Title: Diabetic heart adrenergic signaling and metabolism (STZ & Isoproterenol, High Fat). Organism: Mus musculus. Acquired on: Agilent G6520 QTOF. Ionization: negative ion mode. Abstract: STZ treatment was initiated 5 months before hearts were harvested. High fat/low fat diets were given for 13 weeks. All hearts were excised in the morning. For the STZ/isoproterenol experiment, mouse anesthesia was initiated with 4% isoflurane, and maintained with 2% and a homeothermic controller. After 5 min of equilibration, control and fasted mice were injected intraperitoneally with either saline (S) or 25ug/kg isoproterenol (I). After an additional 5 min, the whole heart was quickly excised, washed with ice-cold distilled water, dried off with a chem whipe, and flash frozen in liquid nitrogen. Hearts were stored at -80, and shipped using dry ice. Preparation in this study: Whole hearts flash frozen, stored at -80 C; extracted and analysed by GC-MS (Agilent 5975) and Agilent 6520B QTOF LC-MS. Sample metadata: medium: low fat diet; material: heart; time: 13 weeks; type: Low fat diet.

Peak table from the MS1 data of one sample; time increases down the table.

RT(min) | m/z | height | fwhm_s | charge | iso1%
3.61 | 743.449 | 2.9e3 | 26 | - | -
3.61 | 822.531 | 1.8e3 | 26 | - | -
3.61 | 219.028 | 8.6e2 | 5 | - | -
3.63 | 157.027 | 3.9e3 | 26 | - | -
3.63 | 386.292 | 1.3e3 | 9 | - | -
3.63 | 479.157 | 1.3e3 | 35 | 1 | 48
3.63 | 600.211 | 1.1e3 | 45 | - | -
3.63 | 802.520 | 1.0e3 | 19 | 1 | 72
3.63 | 435.269 | 8.9e2 | 10 | - | -
3.64 | 874.529 | 2.1e3 | 50 | 1 | 66
3.64 | 393.236 | 1.7e3 | 13 | 1 | 43
3.66 | 744.461 | 1.6e3 | 18 | - | -
3.66 | 95.008 | 1.4e3 | 66 | - | -
3.66 | 734.377 | 1.1e3 | 13 | - | -
3.66 | 120.031 | 8.8e2 | 24 | - | -
3.66 | 107.079 | 8.1e2 | 16 | - | -
3.68 | 409.219 | 3.2e3 | 17 | 1 | 34
3.68 | 861.519 | 2.0e3 | 32 | - | -
3.68 | 249.171 | 1.3e3 | 12 | - | -
3.68 | 413.238 | 1.2e3 | 11 | - | -
3.68 | 362.292 | 1.1e3 | 6 | - | -
3.68 | 925.472 | 9.0e2 | 17 | - | -
3.68 | 170.070 | 8.7e2 | 29 | - | -
3.69 | 191.170 | 4.2e3 | 14 | - | -
3.69 | 839.506 | 2.4e3 | 29 | - | -
3.69 | 828.518 | 2.1e3 | 48 | 1 | 59
3.69 | 175.139 | 2.1e3 | 15 | - | -
3.69 | 349.201 | 1.9e3 | 12 | - | -
3.69 | 193.112 | 1.7e3 | 16 | - | -
3.69 | 368.220 | 1.7e3 | 16 | - | -
3.69 | 114.023 | 1.6e3 | 30 | - | -
3.69 | 733.370 | 1.3e3 | 16 | - | -
3.69 | 163.064 | 9.7e2 | 4 | - | -
3.69 | 133.095 | 8.4e2 | 7 | - | -
3.71 | 815.510 | 3.5e3 | 49 | - | -
3.71 | 868.510 | 2.7e3 | 51 | 1 | 75
3.71 | 369.234 | 2.2e3 | 18 | 1 | 36
3.71 | 161.124 | 1.1e3 | 8 | - | -
3.71 | 959.619 | 9.3e2 | 7 | - | -
3.73 | 135.109 | 2.3e3 | 14 | - | -
3.73 | 411.223 | 1.9e3 | 17 | 1 | 37
3.73 | 677.431 | 1.9e3 | 10 | 1 | 54
3.73 | 513.322 | 1.6e3 | 16 | 1 | 34
3.73 | 215.156 | 1.2e3 | 14 | - | -
3.73 | 986.563 | 1.0e3 | 20 | 1 | 53
3.73 | 959.612 | 1.0e3 | 20 | - | -
3.73 | 735.382 | 8.6e2 | 16 | - | -
3.74 | 229.184 | 3.2e3 | 15 | - | -
3.74 | 771.479 | 1.7e3 | 23 | - | -
3.74 | 681.462 | 1.2e3 | 11 | - | -
3.74 | 149.124 | 1.0e3 | 12 | - | -
3.74 | 153.083 | 8.9e2 | 15 | - | -
3.74 | 401.155 | 8.9e2 | 8 | - | -
3.76 | 679.446 | 1.4e3 | 13 | - | -
3.76 | 219.128 | 1.3e3 | 13 | - | -
3.76 | 121.095 | 1.2e3 | 15 | - | -
3.76 | 829.529 | 1.1e3 | 14 | - | -
3.76 | 923.461 | 1.1e3 | 23 | - | -
3.76 | 1130.748 | 1.0e3 | 15 | 1 | 73
3.76 | 387.307 | 8.7e2 | 11 | - | -
3.78 | 924.464 | 1.6e3 | 48 | - | -
3.78 | 389.203 | 1.5e3 | 9 | - | -
3.78 | 407.240 | 1.4e3 | 17 | - | -
3.78 | 163.059 | 9.7e2 | 9 | - | -
3.79 | 901.547 | 1.8e3 | 46 | 1 | 38
3.79 | 653.431 | 1.8e3 | 11 | 1 | 45
3.79 | 422.218 | 1.0e3 | 4 | - | -
3.79 | 657.464 | 9.5e2 | 10 | - | -
3.81 | 310.137 | 3.8e3 | 33 | - | -
3.81 | 177.155 | 1.9e3 | 24 | - | -
3.81 | 922.461 | 1.9e3 | 49 | - | -
3.81 | 655.446 | 1.3e3 | 12 | 1 | 58
3.83 | 317.233 | 3.8e3 | 11 | - | -
3.83 | 299.246 | 2.3e3 | 16 | - | -
3.83 | 709.373 | 9.0e2 | 11 | - | -
3.83 | 423.224 | 9.0e2 | 19 | - | -
3.84 | 486.295 | 1.7e3 | 9 | - | -
3.84 | 629.433 | 1.4e3 | 12 | - | -
3.84 | 478.274 | 1.0e3 | 16 | - | -
3.86 | 631.448 | 2.1e3 | 11 | 1 | 35
3.86 | 487.308 | 1.7e3 | 9 | - | -
3.86 | 163.139 | 1.0e3 | 19 | - | -
3.86 | 271.095 | 9.1e2 | 18 | - | -
3.88 | 231.200 | 3.1e3 | 17 | - | -
3.88 | 900.542 | 2.4e3 | 48 | - | -
3.88 | 763.494 | 1.4e3 | 20 | - | -
3.88 | 1140.815 | 1.3e3 | 17 | - | -
3.88 | 481.287 | 1.3e3 | 14 | - | -
3.88 | 829.514 | 9.6e2 | 7 | - | -
3.88 | 779.501 | 9.4e2 | 24 | - | -
3.89 | 635.480 | 9.4e2 | 8 | - | -
3.89 | 219.032 | 8.2e2 | 17 | - | -
3.91 | 291.220 | 3.7e3 | 15 | - | -
3.91 | 736.495 | 2.2e3 | 21 | - | -
3.91 | 845.509 | 2.0e3 | 27 | - | -
3.91 | 1106.744 | 1.3e3 | 16 | - | -
3.93 | 1138.804 | 3.8e3 | 16 | 1 | 74
3.93 | 294.238 | 2.3e3 | 14 | - | -
3.93 | 605.433 | 1.5e3 | 9 | - | -
3.93 | 405.245 | 1.0e3 | 16 | - | -
3.96 | 607.448 | 3.0e3 | 13 | 1 | 40
3.96 | 489.324 | 2.8e3 | 16 | 1 | 35
3.96 | 342.202 | 1.6e3 | 24 | - | -
3.96 | 614.502 | 1.4e3 | 19 | - | -
3.96 | 737.499 | 1.3e3 | 13 | - | -
3.96 | 798.501 | 1.2e3 | 15 | - | -
3.96 | 923.467 | 1.0e3 | 30 | - | -
3.98 | 218.024 | 1.7e3 | 41 | - | -
3.98 | 658.549 | 1.0e3 | 12 | - | -
3.99 | 788.511 | 4.0e3 | 36 | 1 | 54
3.99 | 822.519 | 4.0e3 | 49 | - | -
3.99 | 365.216 | 3.1e3 | 10 | - | -
3.99 | 318.993 | 1.6e3 | 42 | - | -
3.99 | 613.496 | 1.3e3 | 9 | - | -
4.01 | 363.308 | 3.0e3 | 13 | - | -
4.01 | 420.293 | 2.1e3 | 15 | - | -
4.01 | 552.256 | 1.5e3 | 10 | - | -
4.01 | 684.575 | 1.2e3 | 33 | - | -
4.03 | 656.551 | 2.1e3 | 32 | 1 | 42
4.03 | 299.252 | 1.7e3 | 4 | - | -
4.03 | 716.495 | 1.5e3 | 26 | - | -
4.03 | 347.236 | 1.5e3 | 7 | - | -
4.03 | 613.491 | 1.4e3 | 15 | - | -
4.04 | 161.036 | 2.6e3 | 32 | - | -
4.04 | 263.226 | 2.5e3 | 14 | - | -
4.04 | 1068.820 | 2.2e3 | 14 | 1 | 75
4.04 | 599.422 | 1.6e3 | 9 | - | -
4.04 | 443.115 | 1.5e3 | 32 | - | -
4.04 | 687.388 | 1.4e3 | 20 | - | -
4.04 | 806.512 | 1.3e3 | 23 | - | -
4.04 | 422.213 | 1.2e3 | 23 | - | -
4.04 | 601.438 | 1.0e3 | 7 | - | -
4.04 | 1070.793 | 1.0e3 | 10 | - | -
4.04 | 346.237 | 1.0e3 | 12 | - | -
4.04 | 381.200 | 9.0e2 | 20 | - | -
4.06 | 463.306 | 3.9e3 | 15 | 1 | 35
4.06 | 784.467 | 2.2e3 | 27 | 1 | 64
4.06 | 1066.814 | 1.9e3 | 14 | 1 | 63
4.06 | 823.528 | 1.9e3 | 46 | - | -
4.06 | 794.511 | 1.8e3 | 15 | - | -
4.06 | 682.566 | 1.4e3 | 41 | - | -
4.06 | 272.218 | 1.1e3 | 12 | - | -
4.06 | 491.295 | 1.0e3 | 11 | - | -
4.08 | 379.227 | 2.9e3 | 14 | - | -
4.08 | 587.478 | 2.0e3 | 14 | - | -
4.08 | 750.517 | 1.9e3 | 25 | - | -
4.08 | 764.495 | 1.9e3 | 35 | - | -
4.08 | 101.018 | 1.6e3 | 39 | - | -
4.08 | 318.208 | 1.2e3 | 9 | - | -
4.08 | 871.526 | 1.2e3 | 17 | 1 | 83
4.08 | 1072.762 | 1.1e3 | 11 | - | -
4.08 | 478.278 | 1.0e3 | 12 | - | -
4.09 | 315.196 | 4.4e3 | 10 | - | -
4.09 | 581.435 | 3.8e3 | 10 | 1 | 50
4.09 | 1034.744 | 2.1e3 | 11 | 1 | 67
4.09 | 804.514 | 1.9e3 | 27 | - | -
4.09 | 778.519 | 1.9e3 | 22 | - | -
4.09 | 592.342 | 1.7e3 | 37 | 2 | 78
4.09 | 107.041 | 1.6e3 | 5 | - | -
4.09 | 1036.760 | 1.6e3 | 15 | 1 | 79
4.09 | 846.546 | 1.3e3 | 25 | - | -
4.09 | 848.511 | 1.3e3 | 13 | - | -
4.09 | 1185.698 | 1.1e3 | 33 | - | -
4.09 | 1121.984 | 9.4e2 | 217 | - | -
4.11 | 361.219 | 3.1e3 | 12 | - | -
4.11 | 418.279 | 2.3e3 | 16 | - | -
4.11 | 559.450 | 2.3e3 | 11 | 1 | 47
4.11 | 802.541 | 1.9e3 | 24 | 1 | 71
4.11 | 71.009 | 1.5e3 | 45 | - | -
4.11 | 640.519 | 1.4e3 | 38 | - | -
4.11 | 834.498 | 1.2e3 | 9 | - | -
4.11 | 1106.747 | 1.2e3 | 10 | - | -
4.11 | 1011.751 | 8.5e2 | 7 | - | -
4.13 | 557.435 | 3.4e3 | 11 | 1 | 41
4.13 | 261.212 | 1.7e3 | 10 | - | -
4.13 | 824.516 | 1.6e3 | 36 | - | -
4.13 | 800.523 | 1.5e3 | 31 | - | -
4.13 | 657.554 | 9.3e2 | 24 | - | -
4.14 | 299.247 | 2.6e3 | 8 | - | -
4.14 | 237.211 | 2.3e3 | 6 | - | -
4.14 | 1058.746 | 2.2e3 | 18 | 1 | 73
4.14 | 333.202 | 2.1e3 | 8 | - | -
4.14 | 436.276 | 2.0e3 | 13 | - | -
4.14 | 273.174 | 1.8e3 | 12 | - | -
4.14 | 826.497 | 1.5e3 | 36 | - | -
4.14 | 348.987 | 1.4e3 | 7 | - | -
4.14 | 555.420 | 1.3e3 | 7 | - | -
4.14 | 1042.804 | 1.3e3 | 10 | - | -
4.14 | 685.375 | 1.3e3 | 14 | - | -
4.14 | 481.292 | 1.2e3 | 10 | - | -
4.14 | 1198.184 | 1.1e3 | 9 | - | -
4.14 | 313.177 | 1.0e3 | 4 | - | -
4.14 | 578.273 | 9.4e2 | 7 | - | -
4.14 | 742.508 | 8.8e2 | 5 | - | -
4.16 | 1060.760 | 4.5e3 | 14 | 1 | 74
4.16 | 557.430 | 3.0e3 | 11 | 1 | 46
4.16 | 143.027 | 2.3e3 | 66 | - | -
4.16 | 174.022 | 1.7e3 | 28 | - | -
4.16 | 353.194 | 1.2e3 | 8 | - | -
4.16 | 1186.703 | 8.4e2 | 12 | - | -
